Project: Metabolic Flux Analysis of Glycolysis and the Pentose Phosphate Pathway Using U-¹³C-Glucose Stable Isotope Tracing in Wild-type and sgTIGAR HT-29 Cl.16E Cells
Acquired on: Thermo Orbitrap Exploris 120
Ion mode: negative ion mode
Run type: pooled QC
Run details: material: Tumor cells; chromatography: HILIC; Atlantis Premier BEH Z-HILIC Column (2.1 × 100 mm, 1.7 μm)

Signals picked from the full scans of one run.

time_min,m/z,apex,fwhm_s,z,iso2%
5.25,176.895,4.7e4,11,-,-
5.25,328.058,4.1e4,5,1,-
5.25,304.979,3.8e4,10,1,-
5.25,273.883,2.9e4,10,-,-
5.25,307.080,2.4e4,4,-,-
5.26,195.906,1.9e5,11,1,3
5.26,296.973,1.9e5,4,1,-
5.26,272.883,1.3e5,10,-,-
5.26,376.101,1.3e5,3,1,-
5.26,378.976,8.5e4,4,1,-
5.26,192.911,6.5e4,10,-,-
5.26,214.970,6.3e4,4,-,-
5.26,196.903,5.8e4,10,-,-
5.26,312.947,2.3e4,4,-,-
5.26,299.948,2.1e4,4,-,-
5.27,187.025,4.8e4,7,1,-
5.27,192.988,4.1e4,4,-,-
5.27,272.929,2.9e4,4,-,-
5.28,211.084,2.7e4,4,-,-
5.28,246.023,2.2e4,4,-,-
5.28,203.023,1.5e5,47,-,-
5.29,159.066,2.8e4,7,-,-
5.30,340.059,7.1e4,3,1,-
5.30,171.030,2.3e4,4,-,-
5.31,321.130,2.3e5,4,1,-
5.31,335.075,1.1e5,2,-,-
5.31,280.029,3.6e4,3,-,-
5.31,245.089,3.6e4,4,-,-
5.31,278.013,3.4e4,3,-,-
5.32,236.078,2.6e4,3,-,-
5.33,245.114,3.9e4,3,-,-
5.34,213.013,5.7e4,2,-,-
5.34,332.034,5.6e4,2,-,-
5.34,302.045,4.7e4,4,-,-
5.34,250.093,4.7e4,2,-,-
5.34,308.978,3.9e4,28,-,-
5.34,275.100,2.6e4,3,-,-
5.34,323.097,2.3e4,4,-,-
5.35,306.076,2.2e5,4,-,-
5.35,290.088,1.0e5,2,-,-
5.35,261.073,7.3e4,2,-,-
5.35,314.118,6.9e4,3,-,-
5.35,232.083,4.6e4,3,-,-
5.35,175.061,4.1e4,5,-,-
5.35,269.139,3.1e4,9,-,-
5.35,217.035,2.9e4,4,-,-
5.35,295.094,2.6e4,4,-,-
5.35,272.089,2.6e4,3,-,-
5.35,245.078,2.5e4,3,-,-
5.35,194.997,1.4e5,2,-,-
5.35,376.101,1.4e5,3,-,-
5.35,246.971,9.0e4,3,-,-
5.35,203.019,7.4e4,3,-,-
5.35,159.030,5.3e4,4,-,-
5.35,302.052,4.4e4,2,-,-
5.35,187.109,4.0e4,2,-,-
5.35,156.960,3.3e4,3,-,-
5.35,228.961,3.1e4,2,-,-
5.35,362.070,2.7e4,3,-,-
5.35,165.019,2.5e4,5,-,-
5.35,208.065,2.5e4,2,-,-
5.35,199.036,2.4e4,2,-,-
5.35,170.046,2.3e4,4,-,-
5.35,171.067,2.1e4,17,-,-
5.36,316.061,1.9e5,3,1,-
5.36,215.960,1.5e5,3,-,-
5.36,228.036,1.5e5,3,1,16
5.36,181.976,1.3e5,3,-,-
5.36,152.002,1.3e5,3,-,-
5.36,156.996,1.2e5,2,-,-
5.36,379.136,1.2e5,3,-,-
5.36,166.960,1.1e5,3,1,-
5.36,189.004,9.3e4,3,-,-
5.36,265.148,9.1e4,3,1,-
5.36,160.038,8.4e4,2,-,-
5.36,298.130,8.4e4,4,1,-
5.36,185.969,8.3e4,3,-,-
5.36,266.005,8.0e4,4,-,-
5.36,188.002,8.0e4,2,-,-
5.36,161.022,6.8e4,2,-,-
5.36,287.986,6.5e4,3,-,-
5.36,297.071,6.4e4,2,-,-
5.36,259.057,6.3e4,4,-,-
5.36,163.966,6.0e4,3,-,-
5.36,243.976,5.8e4,3,-,-
5.36,174.988,5.0e4,3,-,-
5.36,277.997,4.9e4,2,-,-
5.36,189.041,4.4e4,4,-,-
5.36,222.008,4.4e4,3,-,-
5.36,244.014,4.3e4,3,-,-
5.36,253.050,4.0e4,3,-,-
5.36,250.976,3.9e4,2,-,-
5.36,209.950,3.7e4,3,-,-
5.36,206.013,3.7e4,2,-,-
5.36,357.034,3.5e4,3,-,-
5.36,175.025,3.4e4,4,-,-
5.36,198.958,3.4e4,3,-,-
5.36,225.981,3.2e4,3,-,-
5.36,219.014,3.2e4,4,-,-
5.36,227.074,3.1e4,3,-,-
5.36,157.039,2.9e4,3,-,-
5.36,341.109,2.8e4,4,-,-
5.36,371.000,2.7e4,2,-,-
5.36,393.151,2.7e4,2,-,-
5.36,390.993,2.6e4,2,-,-
5.36,349.019,2.6e4,2,-,-
5.36,314.045,2.5e4,2,-,-
5.36,314.099,2.4e4,2,-,-
5.36,288.979,2.4e4,4,-,-
5.36,350.017,2.2e4,2,-,-
5.36,217.016,2.0e4,4,-,-
5.37,332.056,2.3e5,2,1,-
5.37,203.087,1.6e5,3,-,-
5.37,201.071,1.2e5,3,1,19
5.37,240.099,1.2e5,2,-,-
5.37,241.012,1.0e5,2,-,-
5.37,160.062,8.3e4,2,-,-
5.37,221.067,7.6e4,2,-,-
5.37,309.040,7.2e4,2,-,-
5.37,286.087,7.1e4,3,1,-
5.37,284.088,6.2e4,3,-,-
5.37,240.051,4.0e4,3,-,-
5.37,186.041,3.4e4,4,-,-
5.37,351.015,3.0e4,2,-,-
5.37,370.969,2.7e4,2,-,-
5.37,291.091,2.6e4,4,-,-
5.37,270.939,2.4e4,2,-,-
5.37,323.948,2.3e4,2,-,-
5.37,188.056,2.3e4,4,-,-
5.37,305.045,2.3e4,3,-,-
5.37,221.077,2.2e4,3,-,-
5.38,294.993,1.5e5,3,-,-
5.38,174.077,1.1e5,2,-,-
5.38,317.992,9.0e4,2,-,-
5.38,317.039,8.2e4,2,-,-
5.38,253.006,7.3e4,4,-,-
5.38,293.997,4.1e4,3,-,-
5.38,251.034,3.3e4,5,-,-
5.38,358.015,2.8e4,3,-,-
5.38,339.002,2.6e4,2,-,-
5.38,393.072,2.3e4,3,-,-
5.38,361.003,1.5e5,2,-,-
5.38,339.021,7.1e4,2,-,-
5.38,346.071,4.5e4,3,-,-
5.38,356.985,3.3e4,2,-,-
5.38,198.992,2.6e4,5,-,-
5.38,317.140,2.4e4,6,-,-
5.38,157.014,2.4e4,4,-,-
5.39,231.955,1.6e5,2,-,-
5.39,303.024,7.6e4,2,-,-
5.39,343.019,7.6e4,3,-,-
5.39,248.968,6.6e4,2,-,-
5.39,203.056,6.5e4,3,-,-
5.39,236.988,4.9e4,3,-,-
5.39,185.046,4.8e4,3,-,-
5.39,169.955,4.4e4,2,-,-
5.39,218.942,3.7e4,4,-,-
5.39,337.041,2.7e4,2,-,-
5.39,241.980,2.3e4,2,-,-
5.39,321.985,2.2e4,1,-,-
5.40,346.987,1.4e5,3,1,8
5.40,214.021,1.1e5,4,1,16
5.40,238.990,7.7e4,5,-,-
5.40,309.019,6.9e4,2,-,-
5.40,348.055,5.8e4,3,-,-
5.40,161.914,4.6e4,3,-,-
5.40,325.006,4.1e4,2,-,-
5.40,342.969,3.7e4,2,-,-
5.40,273.971,3.4e4,5,-,-
5.40,284.054,3.0e4,2,-,-
5.40,195.006,2.8e4,3,-,-
5.40,229.998,2.4e4,3,-,-
5.40,334.071,2.2e4,5,-,-
5.41,171.006,7.7e4,4,1,-
5.41,253.987,7.4e4,3,-,-
5.41,327.029,7.2e4,2,-,-
5.41,251.989,7.1e4,5,-,-
5.41,211.971,5.3e4,6,-,-
5.41,191.987,3.0e4,3,-,-
5.41,249.966,2.7e4,7,-,-
5.41,213.968,2.3e4,4,-,-
5.42,272.054,1.5e5,3,-,-
5.42,318.018,1.4e5,5,1,-
5.42,294.036,3.3e4,3,-,-
5.42,296.024,2.3e4,5,-,-
5.42,389.118,2.3e4,4,-,-
5.42,378.027,2.1e4,6,-,-
5.43,392.092,1.6e5,3,1,-
5.43,247.971,5.6e4,9,-,-
5.43,380.119,2.3e4,3,-,-
5.43,293.974,2.1e4,6,-,-
5.43,261.073,2.2e5,3,1,-
5.43,345.014,5.5e4,8,-,-
5.43,362.107,4.6e4,3,-,-
5.43,187.072,2.1e4,3,-,-
5.44,310.077,2.2e5,3,1,-
5.44,239.040,1.8e5,9,1,-
5.46,236.953,6.7e4,11,-,-
5.46,333.059,4.2e4,4,-,-
5.46,265.044,2.2e4,3,-,-
5.47,257.078,2.3e5,3,1,-
5.47,278.013,1.9e5,5,1,-
5.47,203.029,6.8e4,9,1,-
5.47,239.067,5.3e4,3,-,-
5.47,377.114,3.9e4,3,-,-
5.47,383.120,3.6e4,3,-,-
5.47,279.060,2.4e4,2,-,-
5.48,265.083,8.1e4,3,-,-
5.48,253.050,4.6e4,3,-,-
5.48,224.023,2.3e4,3,-,-
5.48,275.031,2.0e4,3,-,-
5.49,302.100,4.8e4,3,-,-
5.50,154.947,1.3e5,8,-,-
5.50,316.115,8.8e4,4,1,-
5.50,172.958,8.4e4,9,-,-
5.50,246.981,6.6e4,8,-,-
5.50,194.059,3.9e4,5,-,-
5.50,170.046,1.1e5,2,-,-
5.50,387.026,9.3e4,8,1,-
5.50,263.013,5.1e4,8,-,-
5.50,196.994,4.0e4,9,-,-
5.50,365.032,3.1e4,9,1,19
5.50,236.065,2.9e4,4,-,-
5.50,232.925,2.4e4,9,-,-
5.50,292.041,2.2e4,2,-,-
5.51,305.023,1.8e5,8,1,-
5.51,202.026,1.4e5,19,-,-
5.51,231.099,6.4e4,3,-,-
5.51,364.961,3.4e4,7,-,-
5.51,321.088,3.4e4,4,-,-
5.51,280.978,2.8e4,7,-,-
5.52,223.020,1.9e5,8,-,-
5.52,328.984,3.6e4,8,-,-
5.52,160.062,3.1e4,3,-,-
5.53,203.023,1.6e5,19,1,-
5.53,273.883,3.6e4,11,-,-
5.53,225.995,3.0e4,8,-,-
5.54,217.003,2.4e5,16,-,-
5.54,195.906,2.4e5,11,-,-
5.54,272.883,1.6e5,10,-,-
5.54,156.030,1.2e5,3,-,-
5.54,283.029,1.0e5,9,-,-
5.54,278.026,8.4e4,3,-,-
5.54,192.911,8.2e4,11,-,-
5.54,196.903,7.0e4,12,-,-
5.54,282.958,6.8e4,8,-,-
5.54,196.023,4.7e4,3,-,-
5.54,181.014,3.8e4,3,-,-
5.54,234.975,2.6e4,17,-,-
5.54,360.029,2.5e4,3,-,-
5.55,272.089,4.4e4,4,-,-
5.56,239.115,8.1e4,3,-,-
5.56,303.007,6.4e4,3,-,-
5.56,274.991,6.2e4,3,-,-
5.56,356.994,6.1e4,2,-,-
5.57,221.004,1.5e5,3,1,-
5.57,280.020,1.1e5,3,-,-
5.57,201.997,9.1e4,2,-,-
5.57,396.115,6.0e4,2,-,-
5.57,365.073,3.4e4,3,-,-
5.57,362.023,3.2e4,2,-,-
5.57,199.010,2.7e4,2,-,-
5.57,385.010,2.6e4,3,-,-
5.57,236.978,2.0e4,3,-,-
5.57,216.945,2.2e5,2,-,-
5.57,347.040,2.0e5,3,1,-
5.57,243.028,1.3e5,2,-,-
5.57,217.083,5.0e4,2,-,-
5.57,240.052,4.5e4,4,-,-
5.57,327.033,3.9e4,4,-,-
5.57,198.934,3.2e4,2,-,-
5.57,182.013,3.2e4,2,-,-
5.57,311.015,3.2e4,3,-,-
5.57,290.099,3.0e4,2,-,-
5.57,199.072,2.9e4,2,-,-
5.57,369.021,2.6e4,2,-,-
5.57,196.073,2.3e4,3,-,-
5.57,217.944,2.1e4,2,-,-
5.58,224.023,5.6e4,3,-,-
5.58,313.517,3.4e4,3,2,-
5.58,341.109,2.9e4,4,-,-
5.58,337.041,2.3e4,2,-,-
5.59,180.900,1.8e5,2,-,-
5.59,282.038,1.6e5,5,1,-
5.59,323.029,1.4e5,3,1,-
5.59,158.939,1.2e5,4,-,-
5.59,192.900,1.2e5,2,-,-
5.59,178.884,1.1e5,2,-,-
5.59,179.892,1.1e5,2,-,-
5.59,294.993,1.0e5,3,1,-
5.59,346.893,8.8e4,2,-,-
5.59,202.072,3.9e4,4,-,-
5.59,216.854,2.9e4,2,-,-
5.59,162.023,2.6e4,3,-,-
5.59,189.004,2.6e4,2,-,-
5.59,194.997,2.0e4,3,-,-
5.60,269.916,1.3e5,2,-,-
5.60,160.025,7.7e4,3,-,-
5.60,399.974,6.9e4,3,-,-
5.60,333.059,6.8e4,4,1,-
5.60,174.947,5.6e4,2,-,-
5.60,266.922,5.5e4,2,-,-
5.60,247.093,4.5e4,3,-,-
5.60,219.008,4.5e4,2,-,-
5.60,197.903,3.1e4,3,-,-
5.60,253.050,3.1e4,2,-,-
5.61,217.047,1.4e5,3,-,-
5.61,167.046,1.1e5,2,-,-
5.61,186.041,5.3e4,2,-,-
5.61,259.022,3.7e4,3,-,-
5.61,213.052,3.4e4,2,-,-
5.61,286.068,2.8e4,2,-,-
5.61,274.068,2.6e4,2,-,-
5.61,288.084,2.6e4,2,-,-
5.61,240.871,2.2e4,14,-,-
5.62,272.883,1.8e5,2,-,-
5.62,176.895,9.0e4,5,-,-
5.62,196.903,7.0e4,5,-,-
5.62,236.953,5.6e4,5,-,-
5.62,196.910,2.1e4,3,-,-
5.62,155.046,7.2e4,4,-,-
5.62,382.052,4.6e4,2,-,-
5.62,379.086,4.5e4,2,-,-
5.62,184.010,3.6e4,18,-,-
5.62,199.001,3.3e4,2,-,-
5.63,396.115,8.3e4,3,-,-
5.63,177.040,7.1e4,3,-,-
5.63,371.003,6.7e4,4,-,-
5.63,185.057,4.0e4,4,-,-
5.63,159.030,3.7e4,5,-,-
5.63,339.041,2.7e4,3,-,-
5.63,355.001,2.5e4,2,-,-
5.64,215.067,2.3e5,3,1,-
5.64,263.005,2.1e5,3,1,-
5.64,168.981,2.1e5,2,-,-
5.64,210.008,2.1e5,2,-,-
5.64,398.022,2.0e5,3,1,-
5.64,351.000,1.6e5,3,1,-
5.64,203.087,1.6e5,3,-,-
5.64,395.035,9.7e4,3,1,-
5.64,373.012,7.7e4,2,-,-
5.64,175.025,5.3e4,3,-,-
5.64,323.061,5.0e4,2,-,-
5.64,294.993,4.9e4,2,-,-
5.64,232.983,4.3e4,3,-,-
5.64,244.994,3.7e4,3,-,-
5.64,312.668,3.3e4,3,-,-
5.64,295.034,2.6e4,2,-,-
5.64,187.025,2.4e4,3,-,-
5.64,274.104,2.1e4,3,-,-
5.64,189.041,2.1e4,2,-,-
5.64,226.049,2.1e4,2,-,-
5.65,273.967,5.3e4,2,-,-
5.65,197.057,4.5e4,3,-,-
5.65,392.985,3.9e4,3,-,-
5.65,160.962,2.9e4,5,-,-
5.65,203.056,2.1e4,3,-,-
5.66,251.004,6.9e4,2,-,-
5.66,173.026,5.1e4,2,-,-
5.66,355.089,2.5e4,4,-,-
5.66,243.099,2.2e5,3,1,-
5.66,154.062,2.0e5,2,-,-
5.66,232.008,1.4e5,1,-,-
5.66,250.046,1.3e5,2,-,-
5.66,259.141,1.2e5,2,-,-
5.66,246.981,3.1e4,4,-,-
5.66,341.109,2.6e4,3,-,-
5.66,253.021,2.2e4,2,-,-
5.66,328.983,2.2e4,4,-,-
5.67,304.061,1.4e5,4,-,-
5.67,229.083,1.2e5,2,-,-
5.67,239.962,5.6e4,2,-,-
5.67,224.028,2.5e4,5,-,-
5.67,286.051,2.3e4,4,-,-
5.67,376.944,2.2e4,13,-,-
5.68,168.981,2.2e5,2,-,-
5.68,238.910,1.3e5,3,-,-
5.68,160.025,1.1e5,2,-,-
5.68,171.041,7.5e4,2,-,-
5.68,260.963,5.2e4,1,-,-
5.68,154.999,3.4e4,7,-,-
5.68,226.002,2.2e4,2,-,-
5.69,216.985,1.9e5,1,-,-
5.69,226.996,1.8e5,1,-,-
5.69,182.997,5.6e4,2,-,-
5.69,346.056,5.3e4,2,-,-
5.69,171.006,3.8e4,1,-,-
5.69,154.015,3.5e4,2,-,-
5.69,173.046,3.2e4,2,-,-
5.70,178.960,2.0e5,9,-,-
5.70,264.952,1.8e5,7,-,-
5.70,237.017,1.2e5,2,-,-
5.70,290.967,9.3e4,7,-,-
5.70,188.953,8.2e4,6,-,-
5.70,184.038,7.7e4,3,-,-
5.70,299.913,6.8e4,4,-,-
5.70,282.898,4.4e4,4,-,-
5.70,275.017,4.4e4,4,-,-
5.70,312.859,2.4e4,6,-,-
5.70,397.889,2.0e5,4,-,-
